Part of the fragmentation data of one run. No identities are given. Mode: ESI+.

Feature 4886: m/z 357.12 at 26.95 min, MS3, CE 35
50-100%: 339.0506, 340.1430
15-50%: 132.0037, 225.9628, 294.2048, 311.1101, 321.7817

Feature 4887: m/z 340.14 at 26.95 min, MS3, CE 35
50-100%: 312.0033, 321.8254
15-50%: 294.2107
4-15%: 320.5624

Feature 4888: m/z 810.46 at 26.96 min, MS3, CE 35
50-100%: 364.2300
4-15%: 266.1759, 664.5906, 792.5349, 793.6252

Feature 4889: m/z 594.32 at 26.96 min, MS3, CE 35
50-100%: 448.3038, 576.4216
15-50%: 376.2608
4-15%: 248.9559, 347.3770, 402.3748, 403.3039, 412.3226, 430.0163, 559.2398, 577.5120

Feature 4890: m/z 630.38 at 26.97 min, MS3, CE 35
50-100%: 431.3565, 612.3712
15-50%: 430.3875, 499.2708, 595.2596, 613.3596
4-15%: 233.0528, 285.2715, 311.2448, 330.2952, 348.2133, 388.3966, 395.1627, 414.3090, 465.1805, 480.1746, 481.3773, 482.4752, 498.3723, 586.4312, 596.2941

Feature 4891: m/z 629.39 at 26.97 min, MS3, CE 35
50-100%: 430.3210, 611.2889
15-50%: 299.1870, 412.3410, 480.2765, 594.2089, 612.3903
4-15%: 222.1371, 230.2259, 266.1220, 278.4529, 301.4427, 329.0540, 330.1744, 342.3916, 367.0578, 370.2950, 383.4670, 400.1990, 413.4188, 463.2341, 481.2251, 483.2468, 498.1491, 541.5704, 558.1116, 577.3351, 585.5589

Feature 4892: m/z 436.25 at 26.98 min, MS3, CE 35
50-100%: 408.3885
15-50%: 266.4329, 299.2982, 323.0445, 418.3055, 419.3893
4-15%: 249.2750, 270.9500, 281.1760, 305.3603, 308.1853, 390.5292, 391.3771

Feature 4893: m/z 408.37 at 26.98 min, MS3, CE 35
50-100%: 323.1829
15-50%: 266.1961, 305.1798
4-15%: 249.3846, 334.0848, 390.6429

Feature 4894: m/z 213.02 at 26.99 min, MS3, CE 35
50-100%: 185.0838

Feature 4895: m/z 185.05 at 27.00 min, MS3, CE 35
50-100%: 85.9330
15-50%: 71.9711
4-15%: 99.9906

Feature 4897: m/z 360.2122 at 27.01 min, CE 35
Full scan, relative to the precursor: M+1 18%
50-100%: 212.9962
15-50%: 185.1387
4-15%: 148.0329

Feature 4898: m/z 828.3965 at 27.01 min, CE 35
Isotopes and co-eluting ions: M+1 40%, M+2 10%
50-100%: 810.4608
4-15%: 364.2919, 576.2860, 594.2375, 691.3998

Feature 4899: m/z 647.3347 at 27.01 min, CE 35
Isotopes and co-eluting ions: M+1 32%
50-100%: 630.4178
15-50%: 430.2557, 448.2258, 449.3491, 516.2349, 517.3826, 612.3487, 629.3698
4-15%: 347.0977, 411.2758, 412.2366, 429.1899, 431.3606, 481.2560, 498.2932, 499.3671, 500.4773, 611.3417, 613.3806, 631.5502

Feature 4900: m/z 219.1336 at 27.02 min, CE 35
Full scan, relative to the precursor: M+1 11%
50-100%: 173.0485, 201.0268
15-50%: 131.9916

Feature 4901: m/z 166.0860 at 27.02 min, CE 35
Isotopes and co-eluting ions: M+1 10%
50-100%: 119.9356
4-15%: 148.9861

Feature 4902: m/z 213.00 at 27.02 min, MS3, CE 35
50-100%: 185.0907

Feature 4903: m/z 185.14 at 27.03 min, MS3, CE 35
50-100%: 86.0182
15-50%: 72.0410, 156.6588
4-15%: 99.9520

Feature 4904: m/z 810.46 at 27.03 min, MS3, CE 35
50-100%: 364.2128
4-15%: 346.2570, 563.3881, 664.4112, 792.5076, 793.4792

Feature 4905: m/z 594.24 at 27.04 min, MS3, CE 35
50-100%: 576.4334
15-50%: 448.2868
4-15%: 340.2854, 341.4069, 376.2084, 430.7769, 559.4399, 577.4554

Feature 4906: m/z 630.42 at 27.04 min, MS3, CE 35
50-100%: 430.1363, 431.3604, 612.3725
15-50%: 481.4623, 498.6248, 595.5709, 613.3840
4-15%: 299.4829, 329.2032, 340.2675, 347.2695, 370.7419, 387.4147, 395.1351, 412.2791, 413.1168, 414.5338, 479.9990, 499.4200, 502.3884, 577.9862

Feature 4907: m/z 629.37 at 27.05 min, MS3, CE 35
50-100%: 611.5465
15-50%: 395.2053, 430.3261, 612.4241
4-15%: 230.3296, 265.9158, 381.8203, 463.4693, 481.3413, 498.3005, 576.9566, 585.7480, 593.2031, 595.2764

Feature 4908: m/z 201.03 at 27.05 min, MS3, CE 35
50-100%: 173.1247
4-15%: 154.9754, 172.3269

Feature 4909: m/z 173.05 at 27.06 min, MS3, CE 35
50-100%: 86.8935, 128.0122
15-50%: 85.9001
4-15%: 116.9293, 143.1749, 155.9591

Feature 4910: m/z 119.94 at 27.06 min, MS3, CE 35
50-100%: 93.0309, 102.9846
4-15%: 57.2149

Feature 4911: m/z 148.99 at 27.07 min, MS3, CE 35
50-100%: 130.8859

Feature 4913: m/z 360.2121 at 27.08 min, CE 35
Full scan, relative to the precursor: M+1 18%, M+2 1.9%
50-100%: 213.0000
15-50%: 185.0194
4-15%: 148.0183

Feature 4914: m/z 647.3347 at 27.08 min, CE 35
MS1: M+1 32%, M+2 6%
50-100%: 629.3591
15-50%: 429.2633, 448.2547, 498.2453, 516.2342, 611.3199
4-15%: 347.1116, 394.2431, 411.3300, 430.2559, 594.3812, 612.2987, 630.4316

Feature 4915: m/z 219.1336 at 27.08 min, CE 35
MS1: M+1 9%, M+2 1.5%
50-100%: 173.0196, 201.0389
15-50%: 132.0392

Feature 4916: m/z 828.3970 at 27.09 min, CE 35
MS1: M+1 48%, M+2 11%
50-100%: 810.5112
4-15%: 364.2826, 576.3910, 594.3257

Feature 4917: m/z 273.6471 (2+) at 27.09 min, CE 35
50-100%: 264.6277
4-15%: 397.2573

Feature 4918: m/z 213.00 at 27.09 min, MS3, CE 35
50-100%: 184.9861

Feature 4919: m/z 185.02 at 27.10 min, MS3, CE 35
50-100%: 86.0273
4-15%: 71.8593, 99.9790, 156.5391

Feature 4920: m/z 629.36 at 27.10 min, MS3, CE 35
50-100%: 430.2919, 611.3857
15-50%: 480.3527, 594.4080, 612.4127
4-15%: 266.2065, 329.2804, 347.2805, 394.2554, 411.4399, 412.3450, 413.2546, 481.4202, 498.1968, 576.3799, 593.7471

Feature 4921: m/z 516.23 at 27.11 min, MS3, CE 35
50-100%: 498.2831
15-50%: 317.2197, 481.3541
4-15%: 299.0817, 370.3550, 388.2566, 480.4468, 499.3746

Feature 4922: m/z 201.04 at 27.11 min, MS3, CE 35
50-100%: 173.1012
4-15%: 155.0591, 172.2352

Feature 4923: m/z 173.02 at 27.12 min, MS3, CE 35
50-100%: 86.9583, 128.0780
15-50%: 85.9858
4-15%: 143.0771, 155.6119

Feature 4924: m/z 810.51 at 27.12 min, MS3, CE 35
50-100%: 364.2017
4-15%: 336.2918, 346.3954, 620.6141, 792.9231, 793.5784

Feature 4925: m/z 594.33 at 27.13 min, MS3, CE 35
50-100%: 576.4042
15-50%: 448.4026
4-15%: 248.1844, 346.9719, 358.1841, 376.1987, 430.2059, 558.2349, 559.3613, 577.3315

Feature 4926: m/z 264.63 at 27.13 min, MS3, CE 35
50-100%: 241.5901, 255.5924
4-15%: 85.9658, 132.0318, 232.7755

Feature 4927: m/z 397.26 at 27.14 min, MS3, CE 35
50-100%: 369.2023
4-15%: 248.1737, 336.1938, 380.0219

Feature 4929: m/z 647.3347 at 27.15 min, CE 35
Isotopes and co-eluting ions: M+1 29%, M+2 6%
50-100%: 629.3912
15-50%: 448.2539, 498.2980, 516.2686, 611.3415
4-15%: 347.2148, 411.2058, 429.1892, 430.3094, 499.3455, 594.3156, 612.3954, 630.4531

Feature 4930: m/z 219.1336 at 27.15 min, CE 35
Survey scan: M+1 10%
50-100%: 173.0588, 201.0200
15-50%: 131.9735

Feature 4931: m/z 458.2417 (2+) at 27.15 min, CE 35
50-100%: 713.4359
15-50%: 203.1324, 449.4849, 674.3609, 714.4651
4-15%: 242.1485, 405.9208, 440.7525, 441.4205, 472.2652, 614.4190, 675.5110, 687.4474, 695.4614, 802.4976

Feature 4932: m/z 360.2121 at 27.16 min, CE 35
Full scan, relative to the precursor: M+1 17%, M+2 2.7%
50-100%: 213.0411
15-50%: 214.0551
4-15%: 148.0891, 185.0629, 186.0591

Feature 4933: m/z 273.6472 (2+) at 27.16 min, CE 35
50-100%: 264.6515
4-15%: 397.2464

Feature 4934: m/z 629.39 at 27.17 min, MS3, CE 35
50-100%: 430.3752, 611.3659
15-50%: 480.2333, 498.3800, 594.4619, 612.3803
4-15%: 222.1927, 266.2464, 299.0173, 312.2270, 329.3466, 347.0960, 369.5023, 411.3688, 412.3672, 413.1879, 481.3196, 501.2320, 523.5036, 576.2623

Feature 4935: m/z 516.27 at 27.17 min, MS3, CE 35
50-100%: 498.2751
15-50%: 317.3397, 481.2472
4-15%: 216.2018, 358.4104, 388.1083, 499.2513

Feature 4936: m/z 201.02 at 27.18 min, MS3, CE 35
50-100%: 172.9771
4-15%: 155.0736

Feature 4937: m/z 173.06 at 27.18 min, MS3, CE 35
50-100%: 86.9508, 128.0221
15-50%: 85.9421
4-15%: 117.0239, 142.9512, 156.1013

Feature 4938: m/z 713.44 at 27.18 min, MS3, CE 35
50-100%: 472.3148, 695.4634
15-50%: 678.5175, 696.5466
4-15%: 439.1871, 452.4755, 454.3325, 455.3192, 469.4645, 481.3006, 565.3358, 566.1867, 567.3152, 582.4671, 583.2972, 610.3231, 628.3157, 667.5917, 668.3776, 677.5237, 685.4215

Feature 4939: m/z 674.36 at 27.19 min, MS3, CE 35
50-100%: 472.3743
15-50%: 258.1553, 355.2516, 454.3135, 656.3469
4-15%: 241.1053, 319.5016, 327.0240, 343.8255, 356.4041, 357.3785, 373.4957, 427.3119, 436.0264, 551.7314, 620.5950, 657.3610

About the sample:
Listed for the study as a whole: food metagenome, blank sample
Instrument: LTQ-FT (Thermo Fisher Scientific)
This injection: organism: food metagenome; food: Cheeses (processed)
Title: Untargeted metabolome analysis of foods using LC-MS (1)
